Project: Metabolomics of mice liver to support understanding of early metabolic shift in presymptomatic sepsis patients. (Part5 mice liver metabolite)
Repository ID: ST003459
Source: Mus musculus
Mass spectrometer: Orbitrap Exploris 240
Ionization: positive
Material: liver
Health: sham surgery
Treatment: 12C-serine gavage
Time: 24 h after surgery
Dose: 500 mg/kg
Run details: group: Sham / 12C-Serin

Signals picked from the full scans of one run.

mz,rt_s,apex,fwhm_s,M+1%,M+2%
787.815,552,6.5e5,10,-,-
308.280,552,5.9e5,8,-,-
709.385,552,5.2e5,12,-,-
886.291,552,5.2e5,7,-,-
675.462,552,2.9e5,5,-,-
945.441,552,2.8e5,9,-,-
387.274,552,2.6e5,5,-,-
572.437,552,2.2e5,3,-,-
835.803,552,2.1e5,9,-,-
528.411,552,1.9e5,7,-,-
127.956,552,1.2e5,22,-,-
213.148,552,1.1e5,5,-,-
123.092,552,1.1e5,6,-,-
834.216,552,6.5e5,8,-,-
746.774,552,6.4e5,10,-,-
427.267,552,5.0e5,5,-,-
335.279,552,4.8e5,9,-,-
675.605,552,4.2e5,6,-,-
326.378,552,3.9e5,3,-,-
742.877,552,3.4e5,2,-,-
255.232,552,3.3e5,12,-,-
440.358,552,2.9e5,7,-,-
710.535,552,2.9e5,14,-,-
709.584,552,2.6e5,6,-,-
484.384,552,2.5e5,8,-,-
712.031,552,2.1e5,8,-,-
422.311,552,1.9e5,3,-,-
237.221,552,1.6e5,5,-,-
133.086,552,1.5e5,70,-,-
250.178,552,1.4e5,7,-,-
834.391,553,6.4e5,9,32,-
352.306,553,5.7e5,8,-,-
396.332,553,3.9e5,7,-,-
945.575,553,2.8e5,10,-,-
835.743,553,2.3e5,3,-,-
685.436,553,1.9e5,24,-,-
450.825,553,1.4e5,26,-,-
115.039,553,1.4e5,3,-,-
173.078,553,1.3e5,8,-,-
746.668,554,7.1e5,14,52,-
746.404,554,5.0e5,16,-,-
945.310,554,3.7e5,9,-,-
789.093,554,3.2e5,9,-,-
945.378,554,2.8e5,5,-,-
834.450,554,5.2e5,10,-,-
886.227,554,5.0e5,6,-,-
834.509,554,4.8e5,10,-,-
749.454,554,3.7e5,7,-,-
788.315,554,3.6e5,9,-,-
788.373,554,2.4e5,10,-,-
675.415,554,2.2e5,8,-,-
945.174,554,1.6e5,6,177,-
834.155,555,6.7e5,9,-,-
834.042,555,5.1e5,7,-,-
789.203,555,4.5e5,7,-,-
415.210,555,3.6e5,5,-,-
790.979,555,3.5e5,7,-,-
787.087,555,3.2e5,7,-,-
709.534,555,2.8e5,10,-,-
783.924,555,2.6e5,9,-,-
711.184,555,1.7e5,7,-,-
711.384,555,1.4e5,7,-,-
886.353,556,6.1e5,5,-,-
746.721,556,5.2e5,8,-,-
746.826,556,5.0e5,10,-,-
95.086,556,4.7e5,5,-,-
318.245,556,4.6e5,3,-,-
709.085,556,4.2e5,7,-,-
747.772,556,4.2e5,11,-,-
109.101,556,4.2e5,6,-,-
746.878,556,4.1e5,11,-,-
789.260,556,4.0e5,6,-,-
372.348,556,3.7e5,3,-,-
306.264,556,3.5e5,4,-,-
201.185,556,3.5e5,3,-,-
323.200,556,3.4e5,3,-,-
742.772,556,2.9e5,8,-,-
887.791,556,2.8e5,4,-,-
886.665,556,2.6e5,5,-,-
749.505,556,2.4e5,11,-,-
743.980,556,2.1e5,7,-,-
837.449,556,2.1e5,5,-,-
708.583,556,1.9e5,6,-,-
886.729,556,1.5e5,7,-,-
834.333,556,7.2e5,12,-,-
363.311,556,7.2e5,4,-,-
709.285,556,6.8e5,9,-,-
746.457,556,6.8e5,13,-,-
709.436,556,5.5e5,16,-,-
746.352,556,5.4e5,9,-,-
709.134,556,4.8e5,5,-,-
385.292,556,4.1e5,3,-,-
675.558,556,3.9e5,6,-,-
789.425,556,3.5e5,4,-,-
835.449,556,3.4e5,7,-,-
301.218,556,3.3e5,3,-,-
503.205,556,3.3e5,4,-,-
790.756,556,2.9e5,7,81,-
789.480,556,2.8e5,3,78,-
675.701,556,2.8e5,10,-,-
